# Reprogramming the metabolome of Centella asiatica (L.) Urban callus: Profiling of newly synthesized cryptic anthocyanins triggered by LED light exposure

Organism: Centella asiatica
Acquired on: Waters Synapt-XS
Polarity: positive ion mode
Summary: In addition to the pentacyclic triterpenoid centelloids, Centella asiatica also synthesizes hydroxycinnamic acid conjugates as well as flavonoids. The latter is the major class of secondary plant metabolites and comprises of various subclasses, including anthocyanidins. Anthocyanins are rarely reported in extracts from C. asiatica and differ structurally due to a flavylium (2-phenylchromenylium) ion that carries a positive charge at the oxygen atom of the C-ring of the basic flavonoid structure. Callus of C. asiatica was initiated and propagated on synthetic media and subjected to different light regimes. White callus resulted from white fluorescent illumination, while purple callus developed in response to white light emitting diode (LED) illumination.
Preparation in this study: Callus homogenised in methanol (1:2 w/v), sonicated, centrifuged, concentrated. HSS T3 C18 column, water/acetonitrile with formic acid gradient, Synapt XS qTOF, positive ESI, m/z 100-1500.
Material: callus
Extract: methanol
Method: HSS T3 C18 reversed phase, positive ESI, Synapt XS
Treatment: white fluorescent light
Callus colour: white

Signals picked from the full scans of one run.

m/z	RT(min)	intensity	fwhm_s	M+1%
195.129	2.20	2.6e2	2	-
388.216	2.22	4.3e2	3	-
334.190	2.22	3.1e2	2	-
171.165	2.22	2.4e2	10	-
310.119	2.23	2.6e2	1	-
175.133	2.23	2.3e2	3	-
166.066	2.25	3.1e2	3	-
158.976	2.28	2.2e2	7	-
195.131	2.28	4.7e2	5	-
194.145	2.28	4.4e2	5	-
158.016	2.32	2.6e2	2	-
276.171	2.32	2.3e2	8	-
175.134	2.32	2.2e2	12	-
422.253	2.32	5.4e2	3	26
187.127	2.32	3.0e2	3	-
294.183	2.33	6.4e2	8	17
354.317	2.33	2.9e2	5	-
247.153	2.33	2.4e2	3	-
310.121	2.33	2.4e2	6	-
255.121	2.33	7.4e2	5	-
277.163	2.35	2.3e2	7	-
190.126	2.36	3.4e2	6	-
230.134	2.36	2.6e2	2	-
315.145	2.36	2.6e2	4	-
234.118	2.37	7.3e2	3	-
358.147	2.38	5.8e2	6	17
153.117	2.38	3.8e2	5	-
280.120	2.39	3.1e2	16	-
255.184	2.39	2.2e2	2	-
298.141	2.39	6.1e2	3	-
189.141	2.40	3.4e2	9	-
171.164	2.40	2.6e2	3	-
344.131	2.40	2.7e2	4	-
362.189	2.42	2.7e2	3	-
362.183	2.42	3.6e2	2	-
261.040	2.42	3.0e2	2	-
194.134	2.42	2.2e2	6	-
224.150	2.43	2.5e2	3	-
463.244	2.43	2.2e2	3	-
286.103	2.44	2.2e2	5	-
212.122	2.44	2.8e2	3	-
254.187	2.45	5.9e2	2	-
360.184	2.45	2.2e2	4	-
226.172	2.45	2.2e2	3	-
196.116	2.46	2.3e2	2	-
175.138	2.48	2.7e2	5	-
200.651	2.48	4.3e2	3	-
400.290	2.49	2.2e2	3	-
158.016	2.49	2.6e2	1	-
280.117	2.50	2.8e2	2	-
158.976	2.50	2.4e2	12	-
286.119	2.51	5.3e2	3	-
213.107	2.51	2.2e2	7	-
162.074	2.53	8.0e2	3	-
252.168	2.53	7.3e2	2	-
224.150	2.53	2.5e2	8	-
280.124	2.54	3.0e2	3	-
253.145	2.55	2.4e2	3	-
203.159	2.56	3.4e2	3	-
364.195	2.56	4.2e2	4	-
317.111	2.56	3.2e2	5	-
400.181	2.57	2.2e2	2	-
277.111	2.58	4.3e2	4	-
249.086	2.58	2.7e2	2	-
171.165	2.58	2.5e2	10	-
377.143	2.59	2.2e2	3	-
372.187	2.60	2.4e2	3	-
189.141	2.62	7.0e2	4	-
384.256	2.62	3.9e2	4	-
182.098	2.62	3.5e2	3	-
345.157	2.62	2.3e2	3	-
527.288	2.62	3.2e2	2	-
298.211	2.62	2.4e2	4	-
418.243	2.63	3.8e2	4	37
314.210	2.63	3.6e2	4	-
254.146	2.63	2.7e2	1	-
527.273	2.63	2.6e2	3	-
529.250	2.63	2.2e2	3	-
163.074	2.63	3.4e2	4	-
549.217	2.63	3.0e2	3	39
280.121	2.63	2.6e2	3	-
217.128	2.63	2.5e2	3	-
558.216	2.64	3.6e2	2	30
272.124	2.64	4.3e2	3	-
372.272	2.64	4.6e2	1	-
214.139	2.64	4.4e2	2	-
303.187	2.64	2.6e2	3	-
226.140	2.65	6.5e2	3	-
237.155	2.67	4.1e2	2	-
286.102	2.68	4.3e2	2	-
213.108	2.69	7.8e2	2	22
189.141	2.69	8.1e2	2	-
247.147	2.69	3.9e2	1	-
206.105	2.69	7.4e2	2	-
504.210	2.69	6.2e2	3	-
447.189	2.69	3.5e2	3	-
372.184	2.69	2.8e2	2	-
284.150	2.70	7.1e2	2	-
231.070	2.70	5.7e2	2	-
209.110	2.70	5.2e2	2	-
